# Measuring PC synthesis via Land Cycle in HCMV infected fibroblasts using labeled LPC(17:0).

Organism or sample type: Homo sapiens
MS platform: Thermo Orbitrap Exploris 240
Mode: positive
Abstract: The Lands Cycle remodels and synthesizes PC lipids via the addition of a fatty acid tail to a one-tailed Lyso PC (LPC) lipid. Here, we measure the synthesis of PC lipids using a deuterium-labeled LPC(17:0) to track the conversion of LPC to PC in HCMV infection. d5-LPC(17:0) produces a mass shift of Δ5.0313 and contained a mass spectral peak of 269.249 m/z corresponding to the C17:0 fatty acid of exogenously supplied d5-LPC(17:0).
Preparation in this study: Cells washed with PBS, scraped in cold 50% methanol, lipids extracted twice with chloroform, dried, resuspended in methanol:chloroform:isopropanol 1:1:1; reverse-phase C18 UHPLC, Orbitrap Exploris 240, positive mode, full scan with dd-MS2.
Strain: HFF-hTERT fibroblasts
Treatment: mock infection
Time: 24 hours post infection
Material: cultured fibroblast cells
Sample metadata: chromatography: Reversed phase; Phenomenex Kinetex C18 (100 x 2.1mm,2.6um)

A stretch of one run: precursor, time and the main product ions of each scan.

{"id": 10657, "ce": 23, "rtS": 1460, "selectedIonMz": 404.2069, "masses": [202.089, 88.978, 67.030, 159.934, 133.843, 147.103, 267.848, 295.147, 256.288], "heights": [100.0, 56.4, 56.3, 53.7, 53.5, 52.1, 51.2, 50.1, 47.7]}

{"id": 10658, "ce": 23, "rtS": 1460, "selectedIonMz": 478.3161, "masses": [204.523, 220.779, 76.840, 88.978, 106.460, 58.994, 106.370, 236.441, 114.213, 102.794], "heights": [100.0, 98.2, 97.1, 96.8, 96.4, 95.1, 95.1, 94.8, 92.0, 82.8]}

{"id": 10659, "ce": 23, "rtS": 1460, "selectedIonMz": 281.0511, "masses": [281.051, 182.580, 234.703, 148.619, 202.919, 79.719, 146.479], "heights": [100.0, 39.4, 36.4, 33.0, 32.4, 31.2, 31.2]}

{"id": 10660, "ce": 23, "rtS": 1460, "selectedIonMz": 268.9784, "masses": [82.907, 131.129, 56.327, 178.439, 166.586, 154.517, 88.543], "heights": [100.0, 98.4, 86.2, 79.4, 76.9, 73.6, 68.8]}

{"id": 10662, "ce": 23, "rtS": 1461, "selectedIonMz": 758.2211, "masses": [299.061, 429.089, 503.107, 359.029, 355.070, 415.037, 281.051, 221.084, 239.095, 225.043, 149.045, 295.104, 758.222, 341.017, 80.948, 387.476, 447.878, 402.088, 167.056, 164.875, 622.885, 256.007], "heights": [100.0, 63.9, 50.2, 49.8, 41.7, 38.6, 26.8, 20.1, 18.6, 12.6, 10.9, 9.7, 8.7, 7.1, 7.0, 5.9, 5.8, 5.8, 5.4, 5.4, 5.3, 5.2]}

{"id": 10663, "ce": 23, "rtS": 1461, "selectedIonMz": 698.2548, "masses": [263.276, 279.237, 276.817, 378.160, 348.404], "heights": [100.0, 80.9, 80.2, 72.1, 70.8]}

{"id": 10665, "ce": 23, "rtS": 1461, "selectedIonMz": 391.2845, "masses": [228.964, 88.978, 102.099, 175.206, 280.739, 121.844, 215.068, 106.882], "heights": [100.0, 97.8, 86.1, 84.8, 80.9, 77.3, 74.8, 73.5]}

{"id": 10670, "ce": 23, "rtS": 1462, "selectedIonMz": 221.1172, "masses": [221.117, 90.977, 109.973, 72.928, 70.920, 181.096], "heights": [100.0, 19.7, 6.2, 5.7, 5.0, 4.7]}

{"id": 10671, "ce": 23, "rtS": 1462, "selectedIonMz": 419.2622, "masses": [228.971, 194.895, 213.144, 84.865, 128.857, 72.027], "heights": [100.0, 66.5, 66.1, 62.6, 62.0, 61.3]}

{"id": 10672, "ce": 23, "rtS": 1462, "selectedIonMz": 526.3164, "masses": [237.751, 132.214, 128.626, 107.251, 139.699, 142.322, 229.840, 74.853, 64.589, 74.579, 121.702, 147.307, 127.694], "heights": [100.0, 94.2, 91.0, 89.0, 88.8, 87.5, 87.1, 86.0, 84.0, 79.2, 79.1, 74.3, 71.1]}

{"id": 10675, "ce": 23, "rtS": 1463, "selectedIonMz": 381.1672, "masses": [381.167, 228.971, 202.089, 88.978, 147.907, 369.740, 54.947], "heights": [100.0, 18.0, 10.0, 6.0, 5.9, 5.3, 5.0]}

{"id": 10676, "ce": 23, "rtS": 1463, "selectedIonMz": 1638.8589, "masses": [1089.160, 152.366, 160.287, 236.703, 243.777], "heights": [100.0, 84.9, 84.1, 69.3, 68.1]}

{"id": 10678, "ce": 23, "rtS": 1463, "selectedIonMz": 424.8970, "masses": [250.735, 358.402, 157.938], "heights": [100.0, 99.2, 91.8]}

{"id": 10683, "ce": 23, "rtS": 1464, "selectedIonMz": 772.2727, "masses": [228.960, 202.089, 395.256, 80.948, 140.886, 526.904, 261.137, 240.131, 446.118, 132.918, 265.021, 246.303, 167.902], "heights": [100.0, 63.5, 36.4, 34.7, 33.5, 32.7, 32.1, 31.6, 30.4, 30.2, 29.5, 28.9, 28.4]}

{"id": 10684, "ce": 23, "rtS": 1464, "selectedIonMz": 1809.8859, "masses": [1420.699, 375.402, 764.379, 356.174, 180.195, 224.544, 433.080], "heights": [100.0, 97.6, 97.1, 95.7, 86.0, 83.4, 81.4]}

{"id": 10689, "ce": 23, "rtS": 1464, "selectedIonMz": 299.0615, "masses": [225.127, 157.176, 260.785, 69.942], "heights": [100.0, 62.3, 60.8, 54.0]}

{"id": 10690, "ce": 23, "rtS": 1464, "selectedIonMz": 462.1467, "masses": [202.077, 203.082, 404.828, 282.879, 117.103, 121.931, 145.157], "heights": [100.0, 26.0, 20.0, 19.0, 17.5, 15.2, 14.9]}

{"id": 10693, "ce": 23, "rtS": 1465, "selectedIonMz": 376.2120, "masses": [202.078, 302.369, 164.111, 111.126, 204.888, 355.749, 60.056], "heights": [100.0, 16.0, 15.4, 14.9, 14.3, 14.2, 13.8]}

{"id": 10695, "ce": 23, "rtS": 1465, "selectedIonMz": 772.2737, "masses": [202.078, 181.825, 494.244, 81.929, 227.879, 94.120, 203.083], "heights": [100.0, 18.4, 17.4, 17.1, 17.0, 15.4, 14.9]}

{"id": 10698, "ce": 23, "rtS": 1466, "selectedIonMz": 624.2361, "masses": [202.078, 524.863, 193.882, 85.631, 85.826], "heights": [100.0, 21.5, 20.3, 19.0, 18.9]}

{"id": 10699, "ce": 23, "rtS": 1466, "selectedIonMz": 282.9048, "masses": [202.078, 172.991, 53.976, 126.161], "heights": [100.0, 18.9, 17.5, 16.2]}

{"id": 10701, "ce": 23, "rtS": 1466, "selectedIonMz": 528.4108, "masses": [202.078, 177.101, 403.651, 107.918, 515.324, 130.927, 136.104, 55.992], "heights": [100.0, 21.6, 20.8, 18.3, 17.6, 17.0, 16.8, 16.7]}

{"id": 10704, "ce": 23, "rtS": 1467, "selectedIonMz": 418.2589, "masses": [202.078, 228.963, 65.897, 363.874, 188.231, 83.050, 89.897], "heights": [100.0, 40.2, 21.3, 20.1, 20.0, 19.2, 18.9]}

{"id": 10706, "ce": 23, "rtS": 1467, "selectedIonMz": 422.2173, "masses": [228.966, 202.078, 203.082, 85.986, 87.927, 55.023, 161.095, 198.254, 228.978, 239.988], "heights": [100.0, 80.4, 33.9, 24.4, 21.5, 20.9, 20.4, 19.2, 18.6, 18.2]}

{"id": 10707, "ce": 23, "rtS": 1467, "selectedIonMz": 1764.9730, "masses": [202.078, 203.082, 298.520, 1308.508, 264.501, 219.852, 559.968, 438.261], "heights": [100.0, 25.5, 24.0, 22.9, 21.8, 21.3, 21.3, 19.7]}

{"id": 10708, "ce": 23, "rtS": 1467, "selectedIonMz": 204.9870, "masses": [204.987, 202.078, 78.967, 88.978], "heights": [100.0, 68.7, 15.8, 13.9]}

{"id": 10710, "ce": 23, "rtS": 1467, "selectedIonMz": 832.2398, "masses": [355.070, 299.062, 429.089, 221.084, 579.096, 456.088, 281.052, 239.095, 222.118, 481.530], "heights": [100.0, 40.9, 26.5, 14.1, 11.4, 11.2, 10.4, 10.3, 9.0, 9.0]}

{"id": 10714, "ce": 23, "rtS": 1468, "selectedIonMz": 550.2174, "masses": [107.075, 170.887, 413.949, 121.022, 270.038, 75.899, 183.778], "heights": [100.0, 97.1, 95.5, 94.4, 94.0, 88.2, 86.2]}

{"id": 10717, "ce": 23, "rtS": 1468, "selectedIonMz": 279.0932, "masses": [279.093, 61.615, 145.271, 205.636, 139.163, 88.347, 112.394, 229.321, 147.237, 60.792, 179.243, 94.270], "heights": [100.0, 5.1, 4.1, 4.0, 4.0, 3.9, 3.8, 3.8, 3.7, 3.7, 3.7, 3.5]}

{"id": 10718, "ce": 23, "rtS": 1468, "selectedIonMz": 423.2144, "masses": [228.966, 163.845, 320.084, 62.941, 53.929, 235.234, 131.888], "heights": [100.0, 89.0, 86.6, 83.2, 77.5, 74.7, 74.1]}

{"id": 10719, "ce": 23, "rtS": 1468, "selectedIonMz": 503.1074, "masses": [299.063, 415.035, 359.027, 281.051, 228.966, 59.008, 57.022, 272.055, 355.950, 238.051, 162.846], "heights": [100.0, 79.1, 45.4, 44.4, 35.5, 35.4, 33.6, 33.3, 31.7, 31.3, 29.9]}

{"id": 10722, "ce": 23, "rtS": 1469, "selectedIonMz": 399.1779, "masses": [399.178, 90.861, 183.087, 350.253, 87.880, 228.962], "heights": [100.0, 2.2, 2.1, 2.1, 2.1, 2.1]}

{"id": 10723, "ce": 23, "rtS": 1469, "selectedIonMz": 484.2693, "masses": [484.276, 228.964, 88.978, 339.215], "heights": [100.0, 39.8, 33.0, 29.0]}

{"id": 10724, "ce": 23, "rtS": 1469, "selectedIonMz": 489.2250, "masses": [489.225, 228.964, 340.205, 94.907, 95.025, 330.957, 107.907, 384.686, 117.867, 109.853, 238.093, 409.830, 115.004, 66.897], "heights": [100.0, 10.2, 7.1, 7.1, 6.8, 6.8, 6.6, 6.4, 6.3, 6.3, 6.0, 6.0, 5.5, 5.0]}

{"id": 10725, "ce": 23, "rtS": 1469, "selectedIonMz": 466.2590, "masses": [315.242, 164.117, 349.328, 89.878, 58.012, 201.783, 431.369], "heights": [100.0, 96.9, 93.8, 93.5, 89.3, 86.3, 84.8]}

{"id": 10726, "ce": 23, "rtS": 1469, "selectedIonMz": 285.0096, "masses": [169.851, 175.924], "heights": [100.0, 95.1]}

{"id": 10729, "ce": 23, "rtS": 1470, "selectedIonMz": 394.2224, "masses": [228.966, 86.232, 89.111, 163.966, 63.532, 99.378, 78.739], "heights": [100.0, 43.5, 42.3, 42.2, 41.2, 40.6, 39.8]}

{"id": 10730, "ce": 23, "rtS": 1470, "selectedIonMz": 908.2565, "masses": [228.963, 429.986, 829.293, 209.128, 156.038, 740.334, 227.232, 146.126], "heights": [100.0, 29.7, 29.5, 28.8, 28.7, 28.0, 27.5, 26.4]}

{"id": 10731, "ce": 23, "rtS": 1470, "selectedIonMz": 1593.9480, "masses": [697.436, 224.465, 438.686, 1538.296, 330.331, 416.395, 976.523, 252.549, 179.181], "heights": [100.0, 92.3, 90.4, 87.7, 87.7, 85.3, 83.4, 80.7, 73.0]}

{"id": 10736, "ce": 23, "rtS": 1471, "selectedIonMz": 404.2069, "masses": [186.156, 107.901, 354.941, 199.812, 222.811, 150.151], "heights": [100.0, 91.4, 89.0, 88.8, 84.8, 84.3]}

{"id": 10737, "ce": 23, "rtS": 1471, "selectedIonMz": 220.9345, "masses": [90.977, 202.089, 160.055, 53.997, 58.020, 82.881], "heights": [100.0, 34.5, 22.9, 18.9, 17.5, 16.5]}

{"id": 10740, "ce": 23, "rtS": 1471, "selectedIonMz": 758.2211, "masses": [299.062, 429.088, 503.106, 355.069, 415.036, 359.028, 281.051, 221.085, 239.095, 341.020, 758.220, 295.103, 149.045, 225.043, 167.056, 437.043, 227.153, 344.159, 425.905, 365.365, 234.215], "heights": [100.0, 55.2, 48.5, 42.7, 39.4, 37.1, 29.9, 20.1, 18.1, 14.2, 11.5, 11.2, 10.7, 9.0, 8.6, 5.8, 5.8, 5.7, 5.6, 5.5, 4.5]}

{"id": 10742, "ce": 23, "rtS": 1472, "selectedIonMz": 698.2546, "masses": [202.066, 369.122, 656.267, 498.698, 538.349, 394.400, 103.062, 180.777, 187.095], "heights": [100.0, 66.5, 66.4, 65.4, 62.8, 61.0, 58.5, 56.5, 55.9]}

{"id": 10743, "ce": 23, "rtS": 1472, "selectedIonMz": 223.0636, "masses": [223.064, 52.582, 59.506, 100.329, 51.611, 172.341, 153.873, 51.519, 108.266], "heights": [100.0, 17.9, 17.7, 17.0, 17.0, 16.6, 16.4, 16.1, 16.1]}

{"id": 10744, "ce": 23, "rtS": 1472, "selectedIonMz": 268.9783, "masses": [235.065, 158.996, 169.136], "heights": [100.0, 92.9, 91.7]}

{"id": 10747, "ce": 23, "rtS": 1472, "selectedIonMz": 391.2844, "masses": [128.061, 123.952, 170.949, 106.970, 189.180, 135.131, 149.874], "heights": [100.0, 97.6, 95.3, 95.0, 93.1, 89.5, 79.1]}

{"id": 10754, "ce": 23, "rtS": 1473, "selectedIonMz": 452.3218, "masses": [228.969, 89.802, 95.941, 99.885, 53.671, 180.441], "heights": [100.0, 25.6, 25.1, 21.1, 21.0, 20.1]}

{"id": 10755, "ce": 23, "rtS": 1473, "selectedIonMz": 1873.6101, "masses": [1219.057, 697.879, 531.737, 1147.281, 1332.906, 899.701, 207.023, 153.263, 700.802, 275.003, 306.009, 159.551, 186.181, 168.752], "heights": [100.0, 98.0, 95.8, 94.3, 93.6, 92.1, 91.4, 90.9, 90.2, 89.1, 85.7, 84.9, 81.2, 79.3]}

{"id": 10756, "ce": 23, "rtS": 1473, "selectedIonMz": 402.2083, "masses": [202.066, 184.878, 114.061, 125.993, 295.863], "heights": [100.0, 59.4, 56.7, 52.3, 50.2]}

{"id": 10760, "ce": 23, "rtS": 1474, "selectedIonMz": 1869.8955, "masses": [1588.365, 335.423, 228.969, 374.344, 264.045, 340.548, 283.901, 172.838, 513.780, 251.458], "heights": [100.0, 92.8, 91.4, 88.8, 86.2, 85.7, 82.1, 78.4, 75.4, 71.2]}

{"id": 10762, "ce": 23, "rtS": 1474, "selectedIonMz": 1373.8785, "masses": [202.089, 306.851, 1208.062, 659.042, 291.142, 511.473, 681.904, 167.975, 464.120], "heights": [100.0, 65.0, 64.6, 63.1, 61.6, 57.5, 56.2, 56.1, 54.8]}

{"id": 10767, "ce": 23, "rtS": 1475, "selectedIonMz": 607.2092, "masses": [228.966, 202.089, 148.128, 268.308, 414.919, 544.110, 288.886, 74.944, 65.896], "heights": [100.0, 34.5, 25.8, 22.4, 21.0, 19.7, 19.1, 18.5, 18.4]}

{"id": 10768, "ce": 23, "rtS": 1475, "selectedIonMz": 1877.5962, "masses": [1867.412, 1771.503, 1027.436, 1057.053, 221.051, 178.130, 524.360, 1788.417, 1257.179, 310.612], "heights": [100.0, 84.1, 83.1, 81.0, 80.6, 77.0, 76.3, 75.9, 75.7, 71.6]}

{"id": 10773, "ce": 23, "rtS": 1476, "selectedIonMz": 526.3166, "masses": [228.961, 194.175, 473.078, 396.013, 332.034, 226.892, 170.012, 171.053, 397.000, 413.856, 340.413], "heights": [100.0, 28.1, 26.0, 25.0, 24.9, 24.7, 24.5, 24.5, 22.2, 22.2, 22.1]}

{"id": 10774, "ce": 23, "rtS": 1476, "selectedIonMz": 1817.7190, "masses": [202.089, 1362.584, 1009.149, 338.629, 799.317, 1165.558, 1686.763, 377.825, 184.412], "heights": [100.0, 68.8, 64.8, 63.7, 59.6, 56.8, 55.9, 55.9, 51.0]}

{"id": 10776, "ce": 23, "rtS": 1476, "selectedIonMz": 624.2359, "masses": [202.089, 73.802, 66.165, 95.340, 273.433, 182.186, 104.491, 78.856, 90.671], "heights": [100.0, 77.2, 70.6, 67.8, 66.3, 63.7, 61.2, 58.3, 58.0]}

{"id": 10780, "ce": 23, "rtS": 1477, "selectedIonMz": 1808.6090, "masses": [202.089, 228.964, 882.764, 1182.898, 377.740, 1384.795, 1539.791, 412.457, 170.039, 215.046], "heights": [100.0, 76.0, 75.8, 71.4, 69.0, 61.9, 59.5, 58.6, 57.5, 56.9]}

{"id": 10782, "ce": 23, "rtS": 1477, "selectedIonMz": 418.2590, "masses": [202.089, 58.508, 52.607, 124.358, 114.856, 115.320], "heights": [100.0, 54.2, 52.1, 47.4, 44.2, 43.1]}

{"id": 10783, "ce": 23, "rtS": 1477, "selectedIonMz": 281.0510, "masses": [281.051, 228.966, 220.091, 230.177, 93.122], "heights": [100.0, 33.4, 27.7, 24.9, 24.0]}

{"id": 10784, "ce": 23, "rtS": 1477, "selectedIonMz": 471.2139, "masses": [471.215, 129.831, 340.013, 137.959, 56.926], "heights": [100.0, 25.8, 22.8, 22.0, 21.0]}
